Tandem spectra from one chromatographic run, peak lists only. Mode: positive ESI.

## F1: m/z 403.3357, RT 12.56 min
121.065 78
165.085 86
209.078 69
264.075 70
343.223 69
347.255 94
401.208 92
401.239 79
401.268 87
401.301 100

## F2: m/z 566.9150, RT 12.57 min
158.964 51
226.951 100
227.955 14
282.321 18
284.299 17
510.557 10
563.375 13
564.374 20
565.336 14
565.372 17

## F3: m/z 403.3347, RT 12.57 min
193.081 70
266.113 50
291.167 56
331.210 54
332.212 100
335.197 51
345.205 49
357.181 48
401.261 76
401.311 71

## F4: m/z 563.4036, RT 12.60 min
158.963 43
165.164 13
181.082 12
226.951 100
233.112 14
282.309 19
284.291 24
561.356 31
561.406 22
561.425 24

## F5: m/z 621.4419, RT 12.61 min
123.044 47
216.922 66
226.949 100
282.303 46
321.203 65
369.204 46
490.303 45
521.585 62
619.382 65
619.395 98

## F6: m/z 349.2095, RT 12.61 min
123.080 51
181.077 52
191.063 54
214.984 54
233.042 56
233.115 60
235.094 69
287.166 59
291.154 100
294.173 60

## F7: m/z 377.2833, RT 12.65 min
107.961 32
152.079 32
199.807 33
247.148 31
263.170 33
270.135 31
315.204 52
359.193 35
375.245 100
375.298 33

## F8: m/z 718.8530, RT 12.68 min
224.191 58
226.948 100
242.923 76
243.938 54
309.168 51
325.157 42
340.001 40
533.208 46
715.641 54
716.614 56

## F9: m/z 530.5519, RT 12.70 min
208.917 59
319.220 83
425.685 56
445.330 59
465.217 90
526.484 65
527.364 76
527.444 100
527.987 60
528.442 85

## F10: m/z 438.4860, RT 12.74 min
123.045 84
137.059 75
166.053 69
186.187 100
187.193 69
191.029 79
251.138 68
253.198 78
376.259 74
436.259 69

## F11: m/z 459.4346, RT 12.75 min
165.088 89
217.077 78
255.169 89
263.121 82
312.282 78
347.179 100
372.283 82
433.296 78
457.300 91
457.334 95

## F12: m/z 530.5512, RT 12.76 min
151.072 62
165.085 53
175.039 56
319.179 57
321.162 69
443.344 66
443.404 67
473.285 62
528.442 100
528.539 59

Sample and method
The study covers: Acropora, Porites
Acquired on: maXis
Study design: Coral holobionts on remote reef islands were sampled along transects across the interface with competing algae or other corals. Samples A to E run from coral, through the interaction zone, into the competitor. The study tests how self versus non-self interactions change the coral metabolome.
Preparation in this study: Tissue discs extracted in 70% methanol/30% water; Bruker maXis qTOF, water-acetonitrile gradient with 0.1% formic acid, 0.5 ml/min, positive mode data-dependent MS/MS.
Sample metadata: transect sample: B; extract: 70% methanol; material: coral or algae tissue disc; setting: Starbuck island; method: maXis qTOF positive mode
Dataset: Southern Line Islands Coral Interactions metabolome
